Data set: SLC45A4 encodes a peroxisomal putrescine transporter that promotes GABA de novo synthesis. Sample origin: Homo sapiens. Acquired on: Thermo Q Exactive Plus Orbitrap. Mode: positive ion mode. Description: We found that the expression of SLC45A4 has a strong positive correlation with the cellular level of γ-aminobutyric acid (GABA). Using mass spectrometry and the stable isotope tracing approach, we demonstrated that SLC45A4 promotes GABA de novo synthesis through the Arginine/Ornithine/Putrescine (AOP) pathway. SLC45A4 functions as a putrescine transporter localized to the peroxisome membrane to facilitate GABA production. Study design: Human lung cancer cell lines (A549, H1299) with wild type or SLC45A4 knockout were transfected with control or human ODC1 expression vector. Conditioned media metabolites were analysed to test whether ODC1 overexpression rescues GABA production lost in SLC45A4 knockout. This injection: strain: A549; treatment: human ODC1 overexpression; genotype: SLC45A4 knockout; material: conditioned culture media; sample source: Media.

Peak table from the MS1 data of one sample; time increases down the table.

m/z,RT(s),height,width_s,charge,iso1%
437.235,366,1.2e5,4,-,-
574.910,366,1.2e5,3,-,-
306.160,366,1.1e5,3,-,-
120.987,366,9.0e4,3,-,-
522.950,367,1.4e5,5,-,-
266.892,367,1.3e5,6,-,-
448.979,367,2.7e5,6,-,-
358.945,367,2.1e5,7,-,-
645.434,367,1.7e5,3,-,-
727.437,367,1.7e5,3,-,-
350.795,367,1.6e5,4,-,-
493.013,367,1.5e5,6,-,-
526.965,367,1.4e5,4,-,-
533.909,367,1.3e5,5,-,-
951.965,367,1.1e5,2,-,-
432.720,367,9.0e4,2,-,-
604.954,367,8.5e4,2,-,-
273.095,367,8.2e4,4,-,-
263.985,367,7.8e4,4,-,-
498.989,367,2.2e5,4,-,-
573.464,367,2.2e5,8,-,-
461.995,367,2.0e5,10,-,-
502.940,367,1.8e5,10,-,-
301.141,367,1.2e5,4,-,-
580.993,367,1.1e5,6,-,-
684.487,367,1.0e5,2,-,-
879.462,367,2.6e5,7,-,-
912.954,367,2.5e5,2,-,-
725.489,367,2.2e5,7,-,-
625.943,367,2.2e5,4,-,-
809.439,367,2.0e5,2,-,-
715.953,367,1.8e5,8,-,-
615.911,367,1.7e5,4,-,-
748.004,367,1.7e5,9,-,-
842.933,367,1.7e5,2,-,-
614.465,367,1.6e5,2,-,-
563.433,367,1.3e5,2,-,-
229.025,367,1.3e5,3,-,-
304.074,367,1.2e5,2,-,-
286.970,367,1.2e5,4,-,-
530.981,367,1.2e5,6,-,-
749.450,367,9.8e4,2,-,-
80.948,368,2.0e5,5,-,-
870.938,368,1.9e5,13,-,-
778.965,368,1.4e5,2,-,-
520.482,368,2.8e5,8,-,-
580.958,368,2.1e5,5,-,-
891.442,368,2.0e5,5,-,-
580.974,368,1.9e5,9,-,-
271.981,368,1.7e5,13,-,-
787.958,368,1.7e5,12,-,-
832.898,368,1.6e5,3,-,-
166.017,368,1.5e5,2,-,-
212.004,368,1.3e5,8,-,-
229.068,368,1.1e5,5,-,-
173.983,368,2.2e5,7,-,-
478.979,368,1.9e5,3,-,-
739.417,368,1.7e5,4,-,-
222.071,368,1.5e5,12,-,-
582.273,368,1.0e5,4,-,-
135.003,369,2.5e5,18,-,-
761.516,369,1.7e5,5,-,-
353.976,369,1.4e5,11,-,-
74.857,369,1.1e5,4,-,-
672.005,369,2.7e5,6,-,-
602.484,369,2.5e5,7,-,-
561.484,369,2.5e5,6,-,-
631.004,369,2.5e5,3,-,-
952.941,369,2.3e5,11,-,-
351.210,369,2.0e5,5,-,-
705.955,369,1.9e5,12,-,-
104.107,369,1.7e5,42,-,-
696.467,369,1.5e5,4,-,-
831.451,369,1.2e5,3,-,-
794.922,369,1.1e5,2,-,-
838.461,369,2.8e5,6,-,-
972.944,369,2.5e5,9,-,-
433.291,369,1.2e5,5,-,-
308.990,369,9.3e4,3,-,-
256.987,370,2.8e5,10,-,-
818.970,370,2.4e5,6,2,64
820.919,370,2.3e5,11,-,-
584.943,370,2.2e5,5,-,-
440.948,370,1.2e5,4,-,-
655.466,370,1.2e5,5,-,-
84.081,370,1.1e5,3,-,-
111.055,370,1.1e5,5,-,-
132.003,370,3.0e5,12,-,-
590.002,370,2.6e5,3,-,-
686.437,370,2.6e5,2,-,-
707.947,370,2.4e5,6,-,-
713.007,370,2.4e5,2,-,-
458.970,370,2.4e5,9,-,-
720.516,370,2.2e5,5,-,-
379.992,370,2.2e5,13,-,-
660.963,370,2.0e5,10,-,-
847.991,370,2.0e5,6,-,-
768.438,370,2.0e5,9,-,-
809.440,370,1.8e5,5,-,-
719.927,370,1.4e5,10,-,-
123.003,370,1.3e5,11,-,-
843.521,370,1.2e5,2,-,-
590.994,370,2.9e5,11,-,-
416.987,370,2.8e5,11,-,-
666.946,370,2.6e5,10,-,-
623.954,370,2.4e5,12,-,-
896.001,370,2.4e5,5,-,-
510.938,370,2.3e5,5,-,-
859.972,370,2.3e5,6,-,-
993.008,370,2.2e5,8,-,-
638.513,370,2.1e5,5,-,-
350.793,370,2.0e5,7,-,-
679.515,370,2.0e5,6,-,-
486.976,370,1.9e5,9,-,-
989.983,370,1.9e5,8,2,65
322.970,370,1.8e5,11,-,-
252.980,370,1.8e5,10,-,-
908.483,370,1.8e5,7,-,-
684.487,370,1.7e5,2,-,-
965.936,370,1.5e5,5,-,-
338.990,370,1.3e5,5,-,-
408.960,370,1.0e5,4,-,-
102.092,370,9.1e4,3,-,-
556.009,370,2.6e5,4,-,-
136.022,370,1.5e5,3,-,-
607.960,370,1.3e5,2,-,-
301.141,370,1.2e5,5,-,-
498.956,371,2.6e5,8,-,-
814.499,371,2.3e5,6,-,-
129.052,371,1.4e5,16,-,-
486.488,371,2.2e5,9,-,-
742.966,371,1.1e5,6,-,-
133.079,371,1.1e5,2,-,-
845.023,371,2.2e5,6,-,-
337.967,371,2.0e5,24,-,-
937.003,371,1.9e5,6,-,-
877.012,371,1.2e5,2,-,-
838.960,371,1.0e5,2,-,-
960.964,372,3.0e5,4,-,-
540.973,372,2.9e5,9,-,-
934.967,372,2.7e5,8,-,-
802.017,372,2.6e5,5,-,-
130.958,372,1.9e5,19,-,-
354.009,372,1.9e5,8,-,-
404.973,372,1.9e5,12,-,-
883.933,372,1.8e5,2,-,-
351.214,372,1.7e5,4,-,-
326.957,372,1.7e5,10,-,-
801.931,372,1.5e5,6,-,-
597.512,372,1.4e5,2,-,-
924.937,372,1.2e5,3,-,-
432.719,372,1.2e5,6,-,-
433.295,372,9.6e4,2,-,-
510.449,372,3.0e5,10,-,-
272.006,372,2.6e5,8,-,-
107.967,372,2.1e5,73,-,-
543.941,372,1.8e5,8,-,-
672.996,372,1.7e5,12,-,-
554.999,372,1.3e5,3,-,-
745.613,372,1.3e5,13,-,-
984.921,372,1.2e5,2,-,-
272.186,372,1.2e5,2,-,-
194.102,372,1.1e5,4,-,-
737.468,372,1.1e5,2,-,-
271.973,372,2.3e5,14,-,-
543.998,372,2.1e5,9,-,-
569.970,372,1.9e5,3,-,-
920.463,372,1.8e5,8,-,-
832.899,372,1.7e5,6,-,-
147.998,372,1.6e5,19,-,-
626.000,372,1.4e5,4,-,-
830.007,372,1.3e5,7,-,-
604.433,372,1.3e5,1,-,-
697.914,373,2.9e5,4,-,-
900.973,373,2.4e5,2,-,-
943.921,373,2.3e5,10,-,-
411.010,373,1.8e5,12,-,-
686.925,373,1.7e5,10,-,-
582.273,373,1.4e5,6,-,-
774.000,373,1.1e5,2,-,-
74.857,373,9.6e4,3,-,-
592.940,373,2.2e5,4,-,-
684.488,373,1.9e5,2,-,-
842.932,373,1.6e5,2,-,-
361.234,373,1.5e5,12,-,-
284.993,373,1.2e5,14,-,-
873.900,373,1.1e5,2,-,-
487.189,373,1.1e5,7,-,-
166.017,373,1.0e5,3,-,-
228.992,373,2.2e5,14,-,-
779.917,373,2.0e5,10,-,-
533.909,373,1.9e5,5,-,-
871.950,373,1.9e5,9,-,-
189.970,373,1.8e5,18,-,-
760.929,373,1.7e5,3,-,-
498.972,373,1.6e5,2,-,-
481.916,373,1.1e5,6,-,-
861.920,374,2.3e5,6,-,-
643.486,374,2.0e5,8,-,-
850.440,374,1.9e5,9,-,-
